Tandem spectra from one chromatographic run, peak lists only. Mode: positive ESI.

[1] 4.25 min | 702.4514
85.062 (15), 103.069 (19), 198.136 (15), 206.146 (16), 385.951 (15), 431.174 (20), 494.974 (15), 644.017 (94), 645.012 (19), 702.449 (100)

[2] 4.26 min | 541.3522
99.043 (58), 123.091 (95), 271.102 (71), 332.941 (62), 382.716 (55), 487.095 (69), 492.243 (84), 521.320 (69), 538.870 (100), 539.290 (84)

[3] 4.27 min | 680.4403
138.967 (12), 147.103 (12), 205.143 (12), 283.240 (9), 310.758 (9), 576.410 (12), 643.969 (10), 644.901 (14), 677.426 (16), 680.432 (100)

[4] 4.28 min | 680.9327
85.067 (19), 101.059 (20), 147.097 (26), 340.397 (20), 369.202 (20), 381.266 (23), 635.008 (22), 658.019 (20), 677.965 (36), 680.923 (100)

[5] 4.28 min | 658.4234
89.060 (15), 141.091 (9), 187.114 (12), 190.117 (11), 227.153 (11), 299.161 (11), 311.201 (12), 356.888 (12), 625.340 (14), 658.419 (100)

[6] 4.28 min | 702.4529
103.074 (13), 177.120 (13), 181.071 (10), 216.143 (10), 375.859 (11), 584.985 (9), 644.008 (62), 644.999 (10), 700.477 (10), 702.448 (100)

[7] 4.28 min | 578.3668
131.109 (13), 160.108 (13), 165.101 (15), 177.111 (12), 250.898 (11), 353.266 (11), 396.032 (11), 489.281 (11), 575.882 (11), 578.360 (100)

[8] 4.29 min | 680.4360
87.045 (6), 244.153 (5), 278.983 (8), 279.192 (7), 299.023 (5), 545.602 (5), 664.142 (7), 667.940 (7), 677.472 (5), 680.431 (100)

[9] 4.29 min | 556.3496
101.098 (15), 133.084 (18), 135.004 (13), 159.104 (15), 172.092 (17), 281.152 (14), 285.166 (17), 357.199 (16), 411.164 (20), 556.348 (100)

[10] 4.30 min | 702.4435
147.093 (11), 289.138 (11), 503.068 (13), 519.854 (10), 538.281 (11), 551.428 (12), 644.010 (100), 645.021 (10), 681.909 (11), 702.445 (83)

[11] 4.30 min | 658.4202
87.045 (5), 103.074 (8), 157.107 (5), 208.926 (4), 274.173 (6), 333.710 (5), 447.256 (4), 533.151 (4), 622.403 (5), 658.419 (100)

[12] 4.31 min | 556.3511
89.061 (9), 348.983 (8), 373.227 (8), 415.144 (9), 487.089 (9), 498.261 (13), 507.347 (11), 520.329 (10), 554.329 (10), 556.344 (100)

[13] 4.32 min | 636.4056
97.065 (9), 103.074 (13), 115.072 (6), 129.091 (8), 133.087 (10), 317.214 (6), 343.268 (7), 502.902 (6), 633.933 (6), 636.405 (100)

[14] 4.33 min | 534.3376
89.059 (12), 103.073 (10), 133.087 (16), 142.936 (10), 147.098 (10), 164.110 (11), 175.095 (9), 348.212 (13), 349.193 (11), 534.337 (100)

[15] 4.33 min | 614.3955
80.058 (8), 145.086 (5), 189.146 (6), 289.166 (6), 297.123 (6), 477.146 (6), 527.019 (6), 537.128 (6), 596.383 (6), 614.390 (100)

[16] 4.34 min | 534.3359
87.081 (10), 146.124 (7), 160.112 (7), 171.121 (7), 433.260 (7), 440.261 (6), 468.394 (8), 474.286 (8), 512.957 (9), 534.335 (100)

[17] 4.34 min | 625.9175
103.073 (3), 248.915 (3), 269.928 (3), 478.990 (4), 541.012 (3), 559.018 (4), 622.035 (36), 622.883 (3), 623.031 (100), 624.036 (20)

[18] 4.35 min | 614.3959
147.098 (7), 220.144 (6), 230.152 (7), 298.949 (7), 299.138 (8), 304.853 (6), 370.891 (7), 452.224 (7), 541.247 (7), 614.389 (100)

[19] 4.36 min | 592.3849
103.074 (11), 118.098 (8), 167.067 (7), 189.122 (8), 219.158 (10), 249.173 (10), 406.839 (9), 530.148 (8), 536.102 (7), 592.380 (100)

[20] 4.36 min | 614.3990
90.067 (8), 133.085 (9), 195.075 (11), 290.956 (9), 389.180 (9), 418.241 (10), 491.299 (10), 492.198 (11), 612.420 (18), 614.393 (100)

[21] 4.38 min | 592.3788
87.043 (9), 117.054 (9), 133.090 (10), 145.096 (10), 147.099 (10), 161.111 (8), 201.113 (8), 227.125 (10), 403.221 (10), 592.374 (100)

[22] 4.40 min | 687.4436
147.100 (11), 191.130 (9), 201.139 (18), 214.116 (10), 238.149 (11), 318.222 (9), 472.101 (11), 485.211 (10), 685.317 (10), 687.443 (100)

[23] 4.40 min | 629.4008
85.067 (9), 101.096 (9), 129.095 (8), 189.155 (9), 219.859 (8), 305.929 (8), 389.907 (9), 404.746 (9), 627.065 (9), 629.398 (100)

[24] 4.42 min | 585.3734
89.059 (8), 131.103 (8), 147.097 (9), 247.188 (9), 293.190 (9), 393.303 (9), 476.802 (13), 489.305 (9), 583.263 (9), 585.373 (100)

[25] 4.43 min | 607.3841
233.131 (9), 293.218 (13), 306.881 (10), 313.068 (11), 337.097 (9), 464.520 (11), 558.671 (11), 594.356 (11), 605.351 (17), 607.382 (100)

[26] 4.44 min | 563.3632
89.060 (8), 103.075 (9), 177.071 (8), 227.130 (10), 294.199 (9), 323.209 (12), 457.206 (12), 462.976 (9), 560.350 (10), 563.360 (100)

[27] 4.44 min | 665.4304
103.074 (8), 145.125 (9), 205.141 (10), 237.159 (8), 245.161 (9), 339.245 (11), 382.792 (7), 538.926 (10), 663.432 (10), 665.426 (100)

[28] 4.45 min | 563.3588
103.074 (8), 186.124 (8), 203.164 (9), 263.092 (6), 290.883 (8), 346.233 (8), 421.288 (6), 495.348 (7), 527.322 (7), 563.359 (100)

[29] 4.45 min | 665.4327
89.061 (27), 103.073 (14), 158.094 (13), 267.087 (15), 487.102 (15), 493.364 (19), 622.015 (17), 633.277 (14), 642.390 (16), 665.427 (100)

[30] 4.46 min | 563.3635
101.093 (7), 103.072 (8), 165.086 (10), 372.851 (7), 416.799 (6), 433.330 (6), 502.359 (7), 525.282 (9), 539.328 (7), 563.357 (100)

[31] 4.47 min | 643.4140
115.073 (8), 237.159 (14), 317.724 (9), 344.217 (8), 371.151 (8), 464.186 (10), 557.322 (15), 561.351 (9), 613.373 (9), 643.408 (100)

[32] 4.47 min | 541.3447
83.023 (7), 99.077 (8), 101.058 (9), 101.097 (8), 169.085 (7), 177.116 (8), 228.977 (7), 248.186 (8), 427.102 (8), 541.343 (100)

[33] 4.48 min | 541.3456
89.059 (13), 103.074 (13), 204.932 (5), 237.159 (6), 238.127 (6), 425.733 (6), 432.065 (6), 449.294 (6), 538.334 (11), 541.344 (100)

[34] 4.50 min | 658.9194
133.087 (21), 172.108 (21), 255.151 (18), 367.181 (23), 500.678 (17), 528.767 (17), 615.003 (18), 656.075 (18), 656.443 (18), 658.917 (100)

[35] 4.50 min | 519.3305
89.062 (13), 101.095 (11), 131.107 (11), 165.106 (17), 200.081 (12), 274.166 (15), 336.714 (12), 431.268 (17), 517.308 (20), 519.331 (100)

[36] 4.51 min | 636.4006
219.133 (6), 236.160 (7), 244.170 (8), 360.738 (7), 437.153 (6), 575.037 (6), 590.349 (7), 594.965 (8), 603.366 (6), 636.401 (100)

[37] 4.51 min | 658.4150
101.096 (10), 165.112 (11), 177.114 (13), 189.113 (9), 192.182 (8), 311.198 (10), 385.221 (8), 515.841 (9), 655.947 (8), 658.411 (100)

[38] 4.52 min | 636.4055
87.044 (11), 89.059 (12), 103.076 (7), 161.117 (8), 177.114 (9), 208.134 (10), 304.174 (6), 615.382 (7), 634.420 (9), 636.407 (100)

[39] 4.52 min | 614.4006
89.058 (10), 166.089 (14), 179.111 (13), 361.748 (10), 370.238 (15), 452.241 (11), 478.185 (12), 534.445 (12), 611.911 (12), 614.395 (100)

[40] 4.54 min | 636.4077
159.136 (9), 164.920 (6), 222.131 (7), 248.932 (6), 303.202 (7), 355.226 (5), 457.799 (8), 524.242 (6), 601.151 (6), 636.403 (100)

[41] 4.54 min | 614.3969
103.075 (8), 191.127 (5), 194.082 (5), 284.877 (5), 429.277 (6), 483.568 (5), 497.023 (6), 522.326 (6), 611.371 (6), 614.391 (100)

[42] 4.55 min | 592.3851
87.071 (56), 127.078 (56), 133.082 (59), 145.125 (55), 203.129 (53), 262.919 (100), 301.153 (71), 310.371 (58), 403.873 (50), 416.317 (51)

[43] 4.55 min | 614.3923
147.106 (10), 194.117 (12), 208.135 (11), 299.144 (18), 309.150 (9), 341.010 (11), 448.790 (12), 452.326 (11), 567.900 (10), 614.388 (100)

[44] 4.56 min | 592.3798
89.060 (8), 205.136 (11), 267.173 (8), 296.232 (6), 299.144 (10), 301.153 (11), 355.708 (8), 456.032 (8), 575.704 (8), 592.378 (100)

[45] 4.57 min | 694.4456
89.056 (15), 133.085 (14), 140.091 (12), 145.121 (12), 146.121 (13), 205.136 (14), 287.699 (14), 346.218 (12), 371.136 (11), 694.442 (100)

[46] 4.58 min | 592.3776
180.113 (14), 235.152 (12), 268.942 (9), 285.242 (10), 288.188 (12), 301.157 (14), 304.177 (10), 434.776 (10), 589.893 (10), 592.379 (100)

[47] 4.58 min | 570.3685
101.099 (9), 133.085 (9), 175.128 (10), 186.103 (10), 386.030 (9), 546.985 (10), 567.351 (12), 568.003 (13), 568.362 (24), 570.365 (100)

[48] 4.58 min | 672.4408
118.910 (9), 147.098 (9), 310.205 (15), 353.721 (11), 459.216 (8), 491.098 (9), 519.820 (9), 565.710 (8), 602.007 (9), 672.431 (100)

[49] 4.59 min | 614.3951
174.160 (11), 248.952 (7), 313.244 (7), 480.206 (7), 496.957 (8), 534.284 (8), 555.451 (8), 581.246 (8), 603.397 (10), 614.391 (100)

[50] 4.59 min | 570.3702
90.062 (6), 103.076 (5), 159.136 (5), 186.123 (5), 254.157 (6), 318.110 (6), 343.425 (6), 402.736 (6), 568.679 (7), 570.362 (100)

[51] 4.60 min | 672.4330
191.130 (20), 287.144 (14), 310.184 (13), 332.218 (14), 334.842 (14), 345.206 (15), 614.890 (13), 637.900 (14), 669.953 (13), 672.436 (100)

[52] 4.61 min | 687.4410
87.080 (11), 89.061 (17), 186.121 (9), 201.094 (11), 339.202 (9), 348.216 (10), 359.207 (10), 684.961 (8), 685.472 (13), 687.438 (100)

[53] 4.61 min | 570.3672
147.998 (8), 164.924 (8), 191.128 (7), 336.905 (9), 382.856 (9), 474.693 (8), 495.257 (7), 548.459 (11), 568.390 (8), 570.367 (100)

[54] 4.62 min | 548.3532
108.073 (7), 165.097 (6), 203.168 (8), 246.143 (8), 271.095 (8), 331.310 (7), 486.774 (7), 546.326 (17), 546.356 (14), 548.352 (100)

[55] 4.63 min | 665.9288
133.084 (11), 177.112 (17), 190.116 (11), 230.153 (11), 562.616 (11), 590.233 (13), 622.032 (17), 663.461 (14), 663.500 (11), 665.929 (100)

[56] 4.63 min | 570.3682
159.140 (14), 177.113 (15), 191.128 (14), 316.199 (20), 522.240 (15), 524.338 (16), 567.896 (27), 568.691 (17), 568.855 (14), 570.369 (100)

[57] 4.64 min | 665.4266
117.089 (10), 133.089 (8), 361.085 (9), 368.007 (12), 503.299 (9), 549.221 (9), 551.318 (9), 622.025 (9), 663.445 (11), 665.430 (100)

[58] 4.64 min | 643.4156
103.074 (11), 193.127 (9), 213.115 (7), 261.203 (8), 377.182 (8), 391.236 (7), 409.285 (7), 453.016 (7), 609.326 (7), 643.416 (100)

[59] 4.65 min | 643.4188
85.052 (7), 101.093 (8), 159.102 (8), 191.118 (6), 323.998 (7), 367.227 (7), 430.695 (7), 502.984 (7), 641.438 (14), 643.415 (100)

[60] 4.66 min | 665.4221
131.105 (100), 133.088 (82), 147.101 (92), 266.190 (96), 384.130 (80), 513.896 (78), 601.286 (70), 639.627 (82), 647.106 (72), 663.452 (74)

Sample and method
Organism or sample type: Homo sapiens
MS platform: maXis
Data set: DrugMetabolism
